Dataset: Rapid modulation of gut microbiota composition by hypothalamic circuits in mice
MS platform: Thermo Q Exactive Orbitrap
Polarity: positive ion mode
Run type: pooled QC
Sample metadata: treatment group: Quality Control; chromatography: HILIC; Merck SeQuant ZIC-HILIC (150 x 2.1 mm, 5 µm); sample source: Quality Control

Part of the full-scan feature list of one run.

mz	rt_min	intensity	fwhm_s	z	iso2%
294.2270	22.47	2.5e4	119	-	-
355.2831	22.47	2.5e4	32	-	-
146.0811	22.52	5.1e5	19	-	-
182.0811	22.52	2.4e5	55	-	-
177.1021	22.52	1.7e5	23	-	-
110.0270	22.52	8.5e4	29	-	-
75.0571	22.58	2.0e5	13	-	-
147.1127	22.58	1.9e5	29	-	-
189.1232	22.58	1.3e5	29	-	-
161.0920	22.58	1.1e5	45	-	-
111.0441	22.58	7.1e4	19	-	-
133.0607	22.58	6.3e4	29	-	-
205.0971	22.58	4.8e4	51	-	-
154.0722	22.58	4.3e4	109	-	-
227.1388	22.58	2.7e4	64	-	-
168.0654	22.58	2.6e4	71	-	-
135.0877	22.58	2.5e4	39	-	-
112.0393	22.58	2.4e4	125	-	-
198.0042	22.58	2.3e4	80	-	-
225.1232	22.58	2.2e4	32	-	-
154.0610	22.58	2.0e4	48	-	-
130.1590	22.63	7.8e5	90	-	-
114.0742	22.63	4.9e4	45	-	-
192.1017	22.63	4.6e4	35	-	-
635.5431	22.63	4.2e4	199	-	-
611.5427	22.63	3.8e4	382	-	-
149.0709	22.63	2.6e4	141	-	-
174.1124	22.63	2.5e4	58	-	-
211.1076	22.63	2.4e4	39	-	-
420.3102	22.63	2.0e4	19	-	-
104.0706	22.68	8.9e5	23	-	-
114.0983	22.68	6.3e4	39	-	-
223.9615	22.68	2.9e4	173	-	-
174.1488	22.68	2.8e4	51	-	-
158.9219	22.68	2.5e4	55	-	-
165.1121	22.68	2.2e4	29	-	-
441.3397	22.68	2.2e4	23	-	-
295.2262	22.68	2.1e4	93	-	-
114.0995	22.74	5.6e4	64	-	-
215.9797	22.74	3.0e4	122	-	-
184.9330	22.74	2.3e4	128	-	-
83.0802	22.79	1.3e5	48	-	-
172.1524	22.79	3.8e4	604	-	-
226.1646	22.79	2.7e4	42	-	-
191.9280	22.79	2.2e4	61	-	-
348.3103	22.85	4.8e4	444	-	-
134.1175	22.85	2.5e4	129	-	-
150.0913	22.90	2.6e4	260	-	-
130.0974	22.90	2.0e4	29	-	-
104.0706	22.95	5.3e5	23	-	-
223.8840	22.95	2.0e4	19	-	-
74.0601	23.01	6.4e5	16	-	-
81.0648	23.01	2.9e4	35	-	-
164.9204	23.01	2.3e4	203	-	-
142.9480	23.06	1.0e5	180	-	-
81.0425	23.06	9.8e4	55	-	-
662.5708	23.06	4.2e4	215	-	-
85.0761	23.06	4.1e4	100	-	-
266.8766	23.06	3.0e4	51	-	-
125.9387	23.06	2.9e4	48	-	-
140.1069	23.06	2.9e4	318	-	-
260.9316	23.06	2.5e4	19	-	-
183.9746	23.06	2.3e4	35	-	-
312.9029	23.06	2.2e4	32	-	-
126.1277	23.06	2.1e4	48	-	-
69.0449	23.11	1.5e5	643	-	-
250.9028	23.11	6.9e4	103	-	-
227.9254	23.11	4.5e4	100	-	-
228.1340	23.11	3.4e4	161	-	-
183.9651	23.11	3.0e4	196	-	-
376.3414	23.11	2.9e4	398	-	-
83.0698	23.11	2.2e4	22	-	-
123.0552	23.17	6.1e5	35	-	-
90.0943	23.17	3.5e4	19	-	-
154.0862	23.17	3.2e4	64	-	-
227.9161	23.17	2.3e4	48	-	-
89.1154	23.17	2.1e4	71	-	-
202.1437	23.22	2.5e4	29	-	-
202.1801	23.22	2.0e4	64	-	-
131.1291	23.33	2.6e4	90	-	-
362.8988	23.33	2.4e4	29	-	-
335.8797	23.38	2.0e4	32	-	-
104.0706	23.43	8.5e5	42	-	-
88.0757	23.43	8.4e5	58	-	-
74.0601	23.43	6.6e5	35	-	-
83.0812	23.43	9.6e4	19	-	-
134.9664	23.43	2.8e4	55	-	-
243.9414	23.43	2.8e4	167	-	-
124.0869	23.43	2.8e4	296	-	-
123.9715	23.43	2.6e4	32	-	-
189.1022	23.43	2.4e4	71	-	-
226.1647	23.43	2.1e4	29	-	-
83.0403	23.49	1.3e5	13	-	-
277.9217	23.49	1.1e5	64	-	-
175.9542	23.49	1.0e5	168	-	-
634.5403	23.49	9.5e4	485	-	-
216.1957	23.49	2.7e4	155	-	-
124.0393	23.49	2.5e4	190	-	-
292.2267	23.49	2.5e4	42	-	-
137.1073	23.49	2.5e4	58	-	-
